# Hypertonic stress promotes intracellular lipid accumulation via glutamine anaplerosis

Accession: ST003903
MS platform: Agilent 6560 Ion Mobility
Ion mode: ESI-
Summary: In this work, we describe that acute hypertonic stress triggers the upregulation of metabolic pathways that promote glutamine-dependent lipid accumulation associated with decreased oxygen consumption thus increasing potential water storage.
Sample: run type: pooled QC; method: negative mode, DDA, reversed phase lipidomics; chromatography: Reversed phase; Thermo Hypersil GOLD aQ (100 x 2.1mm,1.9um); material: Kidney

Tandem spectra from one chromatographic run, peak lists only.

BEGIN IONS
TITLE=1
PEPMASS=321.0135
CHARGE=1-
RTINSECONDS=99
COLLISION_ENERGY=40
313.9287 16
304.0040 15
301.1676 9
268.3053 10
260.1500 10
258.0457 11
223.8469 8
221.9160 7
219.9080 9
200.7645 27
182.9792 100
181.8816 16
175.2062 10
160.9657 8
149.8121 10
148.0513 14
146.0575 83
127.9617 12
END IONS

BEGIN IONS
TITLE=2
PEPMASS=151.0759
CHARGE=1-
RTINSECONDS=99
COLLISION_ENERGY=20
145.9605 38
143.1142 100
137.8949 32
131.9448 21
130.9124 52
125.0680 21
118.8485 30
117.0663 37
108.9731 29
107.9267 37
END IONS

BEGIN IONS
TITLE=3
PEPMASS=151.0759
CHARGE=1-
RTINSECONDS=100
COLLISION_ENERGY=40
141.1370 70
136.8945 49
134.1181 100
132.1326 70
127.0392 91
123.9275 36
119.0571 56
110.1449 35
106.1427 63
102.8518 50
END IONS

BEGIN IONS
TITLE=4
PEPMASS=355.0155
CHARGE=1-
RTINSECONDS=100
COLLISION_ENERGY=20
320.9652 6
272.8510 4
255.0054 10
247.0241 5
247.0033 28
242.1307 8
231.0023 92
227.0307 12
226.9952 44
224.2840 5
210.9971 100
203.0132 5
202.9875 47
186.8904 6
145.0084 47
130.9949 45
126.0887 13
108.9586 5
END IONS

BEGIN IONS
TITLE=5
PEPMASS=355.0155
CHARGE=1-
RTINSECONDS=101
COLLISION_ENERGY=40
319.3600 10
293.0179 5
274.7496 5
272.9661 6
264.9326 5
260.7447 10
259.8809 5
249.8303 75
247.9594 17
223.0673 6
222.9993 100
205.1040 7
185.1505 5
155.0145 81
154.1646 11
140.9927 34
132.0778 6
121.1488 5
END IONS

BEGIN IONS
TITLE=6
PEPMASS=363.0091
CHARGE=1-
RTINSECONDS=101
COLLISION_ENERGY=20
355.8745 7
347.3669 5
343.0326 10
342.9948 85
331.9261 15
302.9833 100
295.3376 6
291.6921 8
274.9920 41
215.7803 6
213.9100 7
204.2286 6
201.0968 6
174.0438 5
171.1344 14
156.9071 12
148.9198 6
147.0631 5
END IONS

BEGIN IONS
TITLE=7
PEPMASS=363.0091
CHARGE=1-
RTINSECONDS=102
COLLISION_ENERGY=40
354.8783 5
323.1675 8
320.3051 6
308.7201 6
304.6682 5
275.0263 14
272.0210 100
217.1921 13
211.2640 10
205.1290 5
203.1668 26
199.0598 5
182.9052 5
176.0367 82
156.9910 59
135.0216 10
114.9458 31
111.0663 12
END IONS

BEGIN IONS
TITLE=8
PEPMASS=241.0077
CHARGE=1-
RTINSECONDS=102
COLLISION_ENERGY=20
239.0354 8
236.8901 7
232.9999 6
228.7947 9
183.1121 6
180.9881 53
176.0586 8
161.0496 9
158.1114 8
157.1990 20
154.9935 100
140.9714 6
135.8186 6
128.0168 8
115.9555 17
113.1054 15
104.9777 92
101.0789 31
END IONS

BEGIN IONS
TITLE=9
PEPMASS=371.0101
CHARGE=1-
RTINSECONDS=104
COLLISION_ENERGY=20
363.8547 13
363.8248 36
343.0583 8
327.3874 12
326.9720 28
303.3497 12
290.9975 81
267.2710 84
256.8074 8
251.8727 8
233.1579 100
225.2274 21
221.8228 11
198.0309 15
181.0887 44
167.8573 9
155.0145 57
112.9480 14
END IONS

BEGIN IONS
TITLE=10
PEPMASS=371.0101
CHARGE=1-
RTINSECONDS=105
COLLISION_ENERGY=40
330.2749 9
326.8090 7
281.1428 9
245.8562 7
240.0273 11
228.9918 35
211.0808 6
208.1024 8
173.9978 53
171.9950 100
165.0450 7
163.9941 79
155.9818 62
140.0652 6
127.0225 66
117.0174 8
116.9953 53
113.0614 79
END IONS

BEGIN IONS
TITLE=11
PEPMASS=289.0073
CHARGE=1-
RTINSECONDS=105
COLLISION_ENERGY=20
268.9853 100
267.7298 5
264.0167 8
249.1544 6
243.9138 6
241.7576 5
241.0122 5
218.9840 32
205.9064 5
199.8700 6
189.9543 18
184.9999 59
165.0003 8
163.1433 7
157.9234 6
127.9709 6
126.8355 5
115.9424 6
END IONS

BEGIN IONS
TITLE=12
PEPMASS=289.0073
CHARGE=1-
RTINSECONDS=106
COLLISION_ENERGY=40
285.3381 9
283.9772 17
262.8204 12
215.1935 8
214.8416 18
213.1226 11
202.1663 9
182.0410 9
178.8326 10
174.8474 16
171.0074 100
150.8095 9
146.8271 15
126.8390 9
125.9443 17
115.9817 15
113.9946 9
102.9996 58
END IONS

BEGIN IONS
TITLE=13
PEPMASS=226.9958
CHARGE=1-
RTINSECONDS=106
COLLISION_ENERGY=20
218.0281 3
218.0076 5
215.0149 6
210.2041 13
195.8987 5
187.1615 5
182.9992 3
172.1729 5
166.0201 8
157.8492 5
144.0723 7
140.1351 5
139.8431 3
128.9956 100
125.0485 3
121.9981 5
109.8750 4
102.9964 3
END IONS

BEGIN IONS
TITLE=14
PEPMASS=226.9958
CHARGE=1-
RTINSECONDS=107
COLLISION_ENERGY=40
221.9678 17
215.1067 37
213.8643 20
207.0421 29
191.0243 59
183.9552 44
176.1278 12
174.0851 17
159.8078 12
153.9985 25
153.9707 78
149.8547 22
132.9210 100
131.0358 42
131.0159 17
129.1688 15
111.9731 12
106.9953 28
END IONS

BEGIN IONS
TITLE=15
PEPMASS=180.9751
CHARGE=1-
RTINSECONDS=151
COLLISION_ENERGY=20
172.0042 3
168.9537 3
167.0745 5
160.1638 5
157.8841 12
148.8307 4
147.0041 5
146.0654 5
136.9718 100
135.1711 3
126.0536 4
122.9502 3
117.1002 6
112.0144 5
109.9771 7
105.9816 6
105.9634 4
END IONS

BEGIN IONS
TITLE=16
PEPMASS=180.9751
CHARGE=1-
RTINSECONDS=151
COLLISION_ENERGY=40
150.0718 54
143.9179 76
141.1535 58
140.9306 29
138.9196 76
129.9833 71
128.1506 47
116.8670 41
108.9840 47
105.1314 64
103.8768 70
101.1097 100
END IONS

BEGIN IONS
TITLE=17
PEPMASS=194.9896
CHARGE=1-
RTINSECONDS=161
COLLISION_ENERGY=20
192.1938 4
191.9239 10
185.9932 7
185.9264 5
183.2156 6
170.9454 6
168.1052 4
167.9249 9
157.0421 7
154.8842 5
151.9602 7
144.9904 100
139.0282 4
128.9192 9
127.0009 33
126.1551 6
114.1208 18
104.8642 6
END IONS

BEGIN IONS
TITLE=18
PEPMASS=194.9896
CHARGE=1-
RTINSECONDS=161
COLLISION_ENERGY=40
191.0676 100
187.1614 75
171.8309 59
171.7945 83
168.8633 93
149.0344 75
148.1532 59
144.9249 50
136.9067 50
136.1473 96
132.0646 75
127.9499 83
122.1418 61
122.0152 58
120.9550 83
116.9534 75
105.8919 85
101.8985 59
END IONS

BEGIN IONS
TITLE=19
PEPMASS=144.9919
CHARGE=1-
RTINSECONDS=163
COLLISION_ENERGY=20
142.8480 31
137.8602 62
129.0402 17
117.9535 59
117.0926 28
116.9083 34
106.8847 100
105.0352 24
END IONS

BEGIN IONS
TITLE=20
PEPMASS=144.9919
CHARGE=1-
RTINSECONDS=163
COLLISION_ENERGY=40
142.9018 26
132.0007 66
131.1751 74
123.0042 41
119.0305 46
117.9066 34
115.1437 30
107.8617 100
END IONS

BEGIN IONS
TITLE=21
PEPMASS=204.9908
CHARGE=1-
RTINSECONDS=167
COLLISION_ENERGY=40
198.8684 56
197.9918 56
196.8926 56
190.9715 45
187.7803 50
181.8535 56
180.9076 50
176.8437 61
172.2202 71
162.8858 56
161.0099 61
155.8493 46
140.8150 50
137.9419 45
120.1254 83
117.9217 100
116.0753 45
103.9712 82
END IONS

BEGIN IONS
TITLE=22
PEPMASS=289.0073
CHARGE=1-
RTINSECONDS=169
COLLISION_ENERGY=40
268.9883 4
267.3204 6
235.1915 4
234.7545 7
216.1653 4
207.8514 4
187.9900 5
178.8652 6
172.0863 4
171.8765 4
165.1790 4
140.9927 100
121.1067 4
117.0149 4
116.9928 46
109.8714 4
102.9399 7
101.8809 12
END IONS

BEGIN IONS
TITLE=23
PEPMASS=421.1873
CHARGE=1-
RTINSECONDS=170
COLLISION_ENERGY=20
398.1854 12
325.1267 11
317.0405 12
287.1086 12
282.1989 11
260.0506 100
255.7110 17
252.9854 84
252.8801 54
237.0005 72
233.0376 81
202.9870 51
200.9931 67
187.9566 11
181.2023 11
153.8561 18
137.8276 12
108.9114 12
END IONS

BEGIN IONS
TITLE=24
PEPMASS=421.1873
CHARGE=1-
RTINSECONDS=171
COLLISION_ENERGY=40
416.7610 12
413.4106 15
394.0751 20
390.7425 83
356.8984 13
325.2490 11
266.9226 12
256.9782 54
245.8404 63
244.0931 13
228.9853 54
194.8539 12
174.0576 12
163.9453 30
156.1546 14
145.9983 15
141.8194 20
140.9935 100
END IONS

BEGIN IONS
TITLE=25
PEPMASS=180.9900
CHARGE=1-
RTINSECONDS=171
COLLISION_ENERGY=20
178.7909 63
176.8206 7
175.9158 10
171.8152 6
170.8025 8
156.8069 10
152.0161 8
147.1202 6
141.0544 8
131.0597 14
126.9726 12
125.9404 5
117.9084 12
114.9692 8
112.1461 10
105.9637 6
104.9964 100
100.9069 37
END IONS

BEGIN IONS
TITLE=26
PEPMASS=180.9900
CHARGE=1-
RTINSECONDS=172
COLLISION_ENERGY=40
179.1536 34
177.9550 28
177.8066 28
171.0480 78
169.0712 84
167.8438 61
165.0137 83
163.8234 44
145.1258 33
137.1672 44
134.9085 100
132.8609 28
120.8811 56
109.9159 78
106.0889 28
END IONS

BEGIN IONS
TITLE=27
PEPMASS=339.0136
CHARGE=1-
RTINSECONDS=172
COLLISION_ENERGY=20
325.3587 15
317.8148 8
317.6723 6
300.1187 7
295.2590 100
273.1959 7
269.2168 8
256.0113 13
255.8556 7
234.9999 86
219.0278 52
213.2038 22
213.1074 6
204.9845 66
200.0272 6
166.9920 88
156.8461 13
102.1383 8
END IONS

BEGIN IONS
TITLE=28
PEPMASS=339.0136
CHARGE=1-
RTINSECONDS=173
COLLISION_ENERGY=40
321.6692 7
309.3618 4
305.9905 4
300.1609 4
299.9742 4
277.2392 4
262.7077 4
252.0769 4
234.1902 6
219.7822 4
218.0178 5
197.1903 4
175.1786 8
141.9403 5
123.9391 5
119.9388 7
116.9973 100
111.0916 12
END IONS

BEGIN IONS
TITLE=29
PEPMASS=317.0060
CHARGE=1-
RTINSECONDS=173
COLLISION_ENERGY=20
315.0009 9
288.1965 11
253.0281 50
252.7895 11
248.9758 60
232.8354 15
230.8959 14
229.2788 9
228.9948 15
210.0002 19
193.8409 9
193.1638 11
193.0103 100
179.8057 9
174.9998 62
162.1943 10
158.0065 9
124.0800 9
END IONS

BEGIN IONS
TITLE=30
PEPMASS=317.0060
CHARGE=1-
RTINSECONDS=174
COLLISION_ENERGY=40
304.9868 9
294.7455 6
276.0536 6
251.0292 5
246.0797 5
230.9506 11
190.9767 45
188.9975 67
177.0287 5
171.0116 14
157.0508 5
143.0253 5
135.0741 8
128.9940 67
126.8849 8
109.0783 5
108.9915 100
106.9322 5
END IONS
